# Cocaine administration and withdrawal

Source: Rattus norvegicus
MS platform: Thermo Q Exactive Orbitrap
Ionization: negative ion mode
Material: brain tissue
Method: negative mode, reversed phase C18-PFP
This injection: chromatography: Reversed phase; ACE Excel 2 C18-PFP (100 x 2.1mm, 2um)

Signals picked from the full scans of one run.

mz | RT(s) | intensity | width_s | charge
867.1 | 314 | 6.2e3 | 3 | -
600.6 | 314 | 5.4e3 | 4 | -
365.0 | 315 | 2.9e4 | 1 | 1
183.0 | 315 | 2.9e4 | 2 | -
621.5 | 315 | 2.8e4 | 3 | -
448.5 | 315 | 2.0e4 | 2 | -
565.2 | 315 | 1.8e4 | 3 | -
413.2 | 315 | 1.6e4 | 5 | -
423.2 | 315 | 1.6e4 | 2 | -
848.3 | 315 | 1.5e4 | 7 | -
429.3 | 315 | 1.4e4 | 3 | -
613.6 | 315 | 1.3e4 | 2 | -
430.2 | 315 | 1.3e4 | 3 | -
459.3 | 315 | 1.2e4 | 6 | -
419.2 | 315 | 1.2e4 | 8 | -
658.7 | 315 | 1.2e4 | 5 | -
382.2 | 315 | 1.2e4 | 3 | -
95.0 | 315 | 1.1e4 | 6 | -
703.5 | 315 | 1.1e4 | 3 | -
633.4 | 315 | 1.0e4 | 1 | -
589.4 | 315 | 1.0e4 | 3 | -
757.7 | 315 | 1.0e4 | 2 | -
919.9 | 315 | 1.0e4 | 2 | -
879.2 | 315 | 9.9e3 | 4 | -
987.2 | 315 | 9.6e3 | 2 | -
610.3 | 315 | 9.0e3 | 3 | -
138.1 | 315 | 8.9e3 | 2 | -
586.5 | 315 | 7.9e3 | 7 | -
800.5 | 315 | 6.7e3 | 3 | -
505.6 | 315 | 6.7e3 | 3 | -
830.6 | 315 | 6.2e3 | 1 | -
246.3 | 315 | 6.2e3 | 3 | -
271.2 | 315 | 3.5e4 | 2 | -
310.3 | 315 | 2.7e4 | 1 | -
353.9 | 315 | 2.6e4 | 3 | -
958.5 | 315 | 2.1e4 | 2 | -
564.5 | 315 | 2.1e4 | 1 | -
670.6 | 315 | 1.4e4 | 2 | -
631.7 | 315 | 1.4e4 | 3 | -
486.0 | 315 | 1.3e4 | 3 | -
717.5 | 315 | 1.2e4 | 7 | -
945.2 | 315 | 1.1e4 | 4 | -
612.4 | 315 | 9.9e3 | 6 | -
488.3 | 315 | 8.2e3 | 11 | -
424.1 | 315 | 7.3e3 | 3 | -
526.6 | 315 | 7.3e3 | 3 | -
667.5 | 315 | 6.3e3 | 3 | -
998.2 | 315 | 5.8e3 | 5 | -
446.6 | 316 | 2.7e4 | 2 | -
960.2 | 316 | 1.6e4 | 5 | -
896.1 | 316 | 1.5e4 | 4 | -
101.0 | 316 | 1.5e4 | 7 | -
730.0 | 316 | 1.4e4 | 6 | 1
340.6 | 316 | 1.4e4 | 4 | -
221.1 | 316 | 1.3e4 | 3 | -
360.3 | 316 | 1.0e4 | 6 | -
999.7 | 316 | 1.0e4 | 1 | -
561.7 | 316 | 8.7e3 | 5 | -
189.1 | 316 | 8.3e3 | 3 | -
731.9 | 316 | 7.8e3 | 3 | -
504.8 | 316 | 7.6e3 | 3 | -
982.7 | 316 | 7.4e3 | 6 | -
818.1 | 316 | 7.2e3 | 2 | -
412.0 | 316 | 6.5e3 | 2 | -
556.2 | 316 | 6.4e3 | 7 | -
984.7 | 316 | 6.1e3 | 9 | -
485.4 | 316 | 5.9e3 | 4 | -
321.0 | 316 | 2.3e4 | 3 | -
567.2 | 316 | 2.0e4 | 3 | -
897.2 | 316 | 1.7e4 | 8 | -
832.5 | 316 | 1.4e4 | 3 | -
551.2 | 316 | 1.3e4 | 2 | -
956.5 | 316 | 1.3e4 | 4 | -
971.1 | 316 | 1.0e4 | 3 | -
912.2 | 316 | 9.9e3 | 3 | -
379.3 | 316 | 9.7e3 | 2 | -
417.3 | 316 | 9.5e3 | 4 | -
472.4 | 316 | 9.2e3 | 3 | -
432.4 | 316 | 5.4e3 | 3 | -
309.4 | 316 | 2.3e4 | 1 | -
527.0 | 316 | 1.9e4 | 2 | -
622.5 | 316 | 1.8e4 | 3 | -
952.5 | 316 | 1.7e4 | 2 | -
728.7 | 316 | 1.4e4 | 5 | -
910.5 | 316 | 1.2e4 | 6 | -
699.8 | 316 | 9.3e3 | 3 | -
758.5 | 316 | 8.4e3 | 4 | -
736.9 | 316 | 7.6e3 | 3 | -
452.3 | 316 | 6.1e3 | 4 | -
696.7 | 316 | 5.9e3 | 3 | -
444.5 | 316 | 5.5e3 | 3 | -
372.4 | 317 | 3.1e4 | 2 | -
383.2 | 317 | 2.7e4 | 3 | -
904.3 | 317 | 2.7e4 | 6 | 1
324.4 | 317 | 1.6e4 | 3 | -
847.3 | 317 | 1.4e4 | 2 | -
979.5 | 317 | 1.4e4 | 2 | -
953.9 | 317 | 1.2e4 | 4 | -
145.0 | 317 | 1.2e4 | 3 | -
503.3 | 317 | 1.2e4 | 4 | -
946.4 | 317 | 9.9e3 | 3 | -
93.0 | 317 | 9.8e3 | 4 | -
691.5 | 317 | 7.4e3 | 4 | -
492.6 | 317 | 6.2e3 | 3 | -
927.6 | 317 | 2.2e4 | 2 | -
645.6 | 317 | 2.1e4 | 3 | -
257.3 | 317 | 2.0e4 | 3 | -
478.5 | 317 | 1.6e4 | 3 | -
860.4 | 317 | 1.6e4 | 4 | -
911.1 | 317 | 1.4e4 | 4 | -
334.4 | 317 | 1.4e4 | 5 | -
805.3 | 317 | 1.4e4 | 3 | -
850.5 | 317 | 1.2e4 | 5 | -
851.6 | 317 | 1.2e4 | 3 | -
285.2 | 317 | 1.2e4 | 3 | -
642.4 | 317 | 1.1e4 | 3 | -
918.2 | 317 | 1.1e4 | 4 | -
562.7 | 317 | 1.0e4 | 1 | -
946.2 | 317 | 9.6e3 | 8 | -
822.6 | 317 | 9.4e3 | 3 | -
978.7 | 317 | 8.7e3 | 3 | -
965.1 | 317 | 8.2e3 | 4 | -
727.8 | 317 | 7.8e3 | 3 | -
639.2 | 317 | 3.1e4 | 2 | 1
421.3 | 317 | 3.1e4 | 1 | -
903.3 | 317 | 2.9e4 | 6 | -
951.4 | 317 | 2.8e4 | 3 | -
682.3 | 317 | 2.0e4 | 2 | -
899.2 | 317 | 1.5e4 | 3 | -
698.7 | 317 | 1.4e4 | 3 | -
833.7 | 317 | 1.2e4 | 4 | -
995.1 | 317 | 1.2e4 | 7 | -
513.2 | 317 | 1.1e4 | 3 | -
540.3 | 317 | 1.1e4 | 1 | -
767.3 | 317 | 9.9e3 | 3 | -
883.5 | 317 | 9.8e3 | 3 | -
744.4 | 317 | 9.5e3 | 3 | -
390.4 | 317 | 7.7e3 | 3 | -
653.6 | 317 | 7.6e3 | 3 | -
533.2 | 317 | 7.5e3 | 1 | -
718.5 | 317 | 6.9e3 | 1 | -
597.3 | 317 | 6.5e3 | 1 | -
85.1 | 317 | 6.1e3 | 4 | -
470.2 | 318 | 3.3e4 | 1 | -
658.1 | 318 | 2.9e4 | 3 | -
615.3 | 318 | 2.8e4 | 1 | -
896.6 | 318 | 2.5e4 | 5 | -
672.8 | 318 | 1.3e4 | 2 | -
991.6 | 318 | 8.5e3 | 2 | -
974.3 | 318 | 8.5e3 | 4 | -
742.6 | 318 | 7.4e3 | 3 | -
487.2 | 318 | 5.8e3 | 2 | -
353.1 | 318 | 2.7e4 | 1 | -
478.8 | 318 | 2.5e4 | 3 | -
919.3 | 318 | 2.0e4 | 3 | -
482.4 | 318 | 1.9e4 | 2 | -
467.2 | 318 | 1.8e4 | 2 | -
960.6 | 318 | 1.5e4 | 3 | -
870.7 | 318 | 1.3e4 | 2 | -
852.4 | 318 | 1.1e4 | 1 | -
675.4 | 318 | 1.1e4 | 2 | -
491.4 | 318 | 9.4e3 | 3 | -
880.1 | 319 | 2.1e4 | 5 | -
450.2 | 319 | 1.6e4 | 1 | -
869.4 | 319 | 1.6e4 | 2 | -
917.1 | 319 | 3.7e4 | 4 | -
951.0 | 319 | 3.3e4 | 2 | -
673.6 | 319 | 2.7e4 | 3 | -
949.4 | 319 | 2.7e4 | 2 | -
760.6 | 319 | 2.6e4 | 2 | -
537.1 | 319 | 2.3e4 | 5 | -
289.3 | 319 | 2.3e4 | 5 | -
683.1 | 319 | 2.0e4 | 2 | -
747.1 | 319 | 2.0e4 | 3 | -
915.0 | 319 | 1.9e4 | 3 | -
516.3 | 319 | 1.9e4 | 2 | -
821.9 | 319 | 1.7e4 | 2 | -
832.8 | 319 | 1.7e4 | 2 | -
427.3 | 319 | 1.5e4 | 1 | -
552.2 | 319 | 1.4e4 | 1 | -
369.3 | 319 | 1.4e4 | 4 | -
410.3 | 319 | 1.4e4 | 5 | -
955.5 | 319 | 1.0e4 | 10 | -
704.7 | 319 | 9.5e3 | 3 | -
806.4 | 319 | 8.7e3 | 2 | -
868.6 | 319 | 6.9e3 | 2 | -
661.2 | 319 | 3.8e4 | 3 | -
386.3 | 319 | 2.7e4 | 2 | -
661.7 | 319 | 2.6e4 | 5 | -
928.0 | 319 | 1.8e4 | 5 | -
972.0 | 319 | 1.7e4 | 2 | -
980.9 | 319 | 1.2e4 | 3 | -
992.4 | 319 | 1.1e4 | 4 | -
426.3 | 319 | 1.0e4 | 6 | -
295.3 | 320 | 3.5e4 | 2 | -
416.2 | 320 | 3.4e4 | 3 | -
347.2 | 320 | 3.2e4 | 4 | -
407.4 | 320 | 2.2e4 | 4 | -
915.4 | 320 | 2.2e4 | 4 | -
320.1 | 320 | 2.1e4 | 4 | -
677.2 | 320 | 1.8e4 | 2 | -
627.5 | 320 | 1.7e4 | 4 | -
861.0 | 320 | 1.6e4 | 3 | -
357.2 | 320 | 1.5e4 | 4 | -
449.3 | 320 | 1.2e4 | 6 | -
528.2 | 320 | 1.0e4 | 5 | -
105.0 | 320 | 1.0e4 | 9 | -
848.6 | 320 | 9.0e3 | 3 | -
359.3 | 320 | 3.7e4 | 2 | -
293.3 | 320 | 3.7e4 | 2 | -
599.4 | 320 | 3.5e4 | 2 | -
923.3 | 320 | 3.1e4 | 4 | -
307.4 | 320 | 3.1e4 | 2 | -
322.3 | 320 | 3.0e4 | 4 | -
898.0 | 320 | 2.9e4 | 2 | -
641.1 | 320 | 2.7e4 | 2 | -
706.0 | 320 | 2.7e4 | 2 | -
864.2 | 320 | 2.5e4 | 3 | -
679.7 | 320 | 1.5e4 | 2 | -
197.1 | 320 | 1.4e4 | 5 | -
364.2 | 320 | 1.4e4 | 5 | -
272.2 | 320 | 1.1e4 | 2 | -
231.2 | 320 | 8.7e3 | 3 | -
943.2 | 321 | 3.2e4 | 6 | -
790.4 | 321 | 2.8e4 | 3 | -
702.3 | 321 | 2.6e4 | 4 | -
351.1 | 321 | 2.4e4 | 3 | -
336.3 | 321 | 2.3e4 | 3 | -
287.3 | 321 | 2.2e4 | 3 | -
684.5 | 321 | 2.0e4 | 3 | 1
726.0 | 321 | 1.6e4 | 3 | -
215.2 | 321 | 1.5e4 | 3 | -
655.3 | 321 | 9.7e3 | 5 | -
476.4 | 321 | 7.0e3 | 4 | -
286.8 | 321 | 3.3e4 | 2 | -
393.2 | 321 | 1.9e4 | 6 | -
403.4 | 321 | 1.8e4 | 4 | -
171.2 | 321 | 1.5e4 | 2 | -
355.2 | 321 | 1.2e4 | 4 | -
938.1 | 321 | 8.9e3 | 2 | -
878.3 | 321 | 2.8e4 | 6 | 1
172.9 | 321 | 1.9e4 | 4 | -
511.3 | 321 | 1.7e4 | 1 | -
731.4 | 321 | 1.2e4 | 2 | -
271.3 | 322 | 3.1e4 | 2 | -
659.3 | 322 | 2.8e4 | 3 | -
736.9 | 322 | 2.1e4 | 2 | -
716.5 | 322 | 2.1e4 | 3 | -
922.3 | 322 | 2.0e4 | 3 | -
884.6 | 322 | 1.4e4 | 3 | -
86.9 | 322 | 1.0e4 | 3 | -
387.1 | 322 | 3.7e4 | 3 | -
914.8 | 322 | 3.3e4 | 3 | 1
600.4 | 322 | 3.1e4 | 3 | -
499.3 | 322 | 2.9e4 | 4 | -
672.8 | 322 | 2.8e4 | 2 | -
586.4 | 322 | 2.8e4 | 3 | -
774.3 | 322 | 2.6e4 | 2 | -
157.1 | 322 | 2.6e4 | 3 | -
250.3 | 322 | 2.4e4 | 2 | 1
950.4 | 322 | 2.2e4 | 3 | 1
89.1 | 322 | 1.9e4 | 3 | -
912.3 | 322 | 1.7e4 | 2 | -
374.0 | 322 | 1.6e4 | 2 | -
575.5 | 323 | 2.9e4 | 4 | -
213.2 | 323 | 2.7e4 | 2 | -
425.3 | 323 | 2.7e4 | 3 | -
401.0 | 323 | 2.7e4 | 4 | -
651.8 | 323 | 2.6e4 | 3 | -
625.1 | 323 | 2.5e4 | 4 | 1
783.1 | 323 | 2.3e4 | 3 | -
709.6 | 323 | 2.1e4 | 3 | -
363.1 | 323 | 2.0e4 | 3 | -
824.6 | 323 | 1.9e4 | 5 | -
385.1 | 323 | 1.7e4 | 4 | -
936.0 | 323 | 1.7e4 | 3 | -
469.4 | 323 | 1.4e4 | 5 | -
757.0 | 323 | 1.3e4 | 4 | -
298.5 | 323 | 1.3e4 | 2 | -
379.2 | 323 | 6.8e3 | 3 | -
688.5 | 323 | 3.3e4 | 3 | -
831.6 | 323 | 3.0e4 | 3 | -
929.5 | 323 | 2.4e4 | 3 | -
789.3 | 323 | 2.4e4 | 3 | -
837.3 | 323 | 1.6e4 | 3 | -
795.4 | 323 | 1.5e4 | 3 | -
852.6 | 323 | 1.5e4 | 3 | -
755.1 | 323 | 1.4e4 | 2 | -
479.4 | 323 | 1.2e4 | 3 | -
623.1 | 323 | 1.2e4 | 2 | -
457.3 | 324 | 2.7e4 | 3 | -
715.3 | 324 | 2.2e4 | 3 | -
992.3 | 324 | 2.0e4 | 3 | -
986.1 | 324 | 1.9e4 | 2 | -
121.1 | 324 | 1.7e4 | 3 | -
357.4 | 324 | 1.6e4 | 3 | -
962.4 | 324 | 1.6e4 | 5 | -
777.0 | 324 | 1.2e4 | 3 | -
99.0 | 324 | 9.1e3 | 3 | -
165.1 | 324 | 8.9e3 | 2 | -
392.3 | 324 | 3.7e4 | 3 | -
633.2 | 324 | 2.9e4 | 5 | -
891.2 | 324 | 2.7e4 | 2 | -
925.2 | 324 | 2.6e4 | 4 | -
681.5 | 324 | 2.4e4 | 3 | -
848.0 | 324 | 2.3e4 | 3 | -
365.5 | 324 | 2.0e4 | 2 | -
199.2 | 324 | 2.0e4 | 2 | -
321.4 | 324 | 1.8e4 | 1 | -
850.3 | 324 | 1.8e4 | 1 | -
573.1 | 324 | 1.2e4 | 3 | -
95.0 | 324 | 1.1e4 | 4 | -
571.4 | 324 | 3.4e4 | 2 | -
859.6 | 324 | 3.3e4 | 3 | -
939.6 | 324 | 2.8e4 | 1 | -
790.7 | 324 | 1.7e4 | 1 | -
683.5 | 324 | 1.4e4 | 4 | -
495.3 | 324 | 9.4e3 | 2 | -
470.3 | 324 | 8.3e3 | 2 | -
293.6 | 325 | 1.5e4 | 1 | -
838.3 | 325 | 1.3e4 | 1 | -
155.2 | 325 | 5.7e3 | 3 | -
285.6 | 325 | 3.1e4 | 2 | -
917.3 | 325 | 2.5e4 | 2 | -
417.2 | 325 | 7.4e3 | 3 | -
584.5 | 326 | 3.5e4 | 3 | -
368.4 | 326 | 3.1e4 | 3 | -
942.0 | 326 | 2.7e4 | 5 | -
435.3 | 326 | 2.7e4 | 3 | -
958.2 | 326 | 2.1e4 | 3 | -
580.4 | 326 | 1.9e4 | 3 | -
487.3 | 326 | 1.6e4 | 3 | -
726.7 | 326 | 1.5e4 | 5 | -
815.8 | 326 | 1.4e4 | 3 | -
937.2 | 326 | 1.2e4 | 1 | -
600.5 | 326 | 3.7e4 | 2 | -
309.2 | 326 | 3.6e4 | 4 | -
315.1 | 326 | 3.5e4 | 2 | -
651.0 | 326 | 3.4e4 | 2 | -
519.7 | 326 | 3.3e4 | 2 | -
184.2 | 326 | 3.3e4 | 2 | -
151.1 | 326 | 2.1e4 | 2 | -
135.0 | 326 | 1.5e4 | 3 | -
458.6 | 326 | 1.2e4 | 2 | -
601.1 | 326 | 2.5e4 | 4 | -
113.0 | 326 | 1.9e4 | 2 | -
744.6 | 326 | 1.8e4 | 2 | -
436.4 | 326 | 1.8e4 | 2 | -
981.1 | 326 | 1.7e4 | 3 | -
183.2 | 326 | 1.7e4 | 5 | -
448.6 | 326 | 1.1e4 | 3 | -
664.9 | 327 | 3.3e4 | 4 | -
213.2 | 327 | 2.9e4 | 5 | -
687.6 | 327 | 2.7e4 | 4 | -
896.6 | 327 | 2.2e4 | 3 | -
938.1 | 327 | 1.7e4 | 3 | -
922.3 | 327 | 2.8e4 | 2 | -
353.4 | 327 | 1.9e4 | 3 | -
121.1 | 327 | 1.4e4 | 7 | -
409.4 | 328 | 3.1e4 | 3 | -
86.9 | 328 | 3.0e4 | 3 | -
923.5 | 328 | 2.9e4 | 2 | -
960.1 | 328 | 2.8e4 | 2 | -
828.4 | 328 | 2.7e4 | 4 | -
618.4 | 328 | 2.4e4 | 3 | -
856.5 | 328 | 2.3e4 | 4 | -
437.5 | 328 | 1.3e4 | 4 | -
940.3 | 328 | 3.8e4 | 3 | -
992.8 | 328 | 3.6e4 | 4 | -
396.3 | 328 | 3.3e4 | 4 | -
241.2 | 328 | 2.7e4 | 2 | -
438.4 | 328 | 2.5e4 | 2 | -
916.4 | 328 | 2.2e4 | 7 | -
88.9 | 328 | 2.1e4 | 3 | -
720.4 | 328 | 2.1e4 | 4 | -
653.7 | 328 | 2.1e4 | 3 | -
731.7 | 328 | 2.0e4 | 3 | -
603.2 | 328 | 1.5e4 | 2 | -
179.1 | 328 | 1.3e4 | 4 | -
811.6 | 328 | 3.7e4 | 9 | 1
992.3 | 328 | 1.9e4 | 4 | -
495.3 | 328 | 1.6e4 | 4 | -
746.5 | 328 | 1.6e4 | 2 | -
171.2 | 328 | 1.2e4 | 2 | -
347.4 | 329 | 2.8e4 | 11 | -
479.6 | 329 | 2.7e4 | 2 | -
690.6 | 329 | 1.9e4 | 11 | -
419.4 | 329 | 1.5e4 | 1 | -
483.4 | 329 | 1.4e4 | 2 | -
679.3 | 329 | 7.8e3 | 4 | -
311.3 | 329 | 3.0e4 | 5 | -
427.2 | 329 | 2.8e4 | 2 | -
486.3 | 329 | 1.1e4 | 2 | -
161.1 | 329 | 7.4e3 | 3 | -
349.4 | 329 | 7.2e3 | 4 | -
315.0 | 330 | 3.6e4 | 3 | -
415.0 | 330 | 3.2e4 | 2 | -
896.7 | 330 | 2.9e4 | 3 | -
299.3 | 330 | 2.3e4 | 2 | -
924.1 | 330 | 2.0e4 | 4 | -
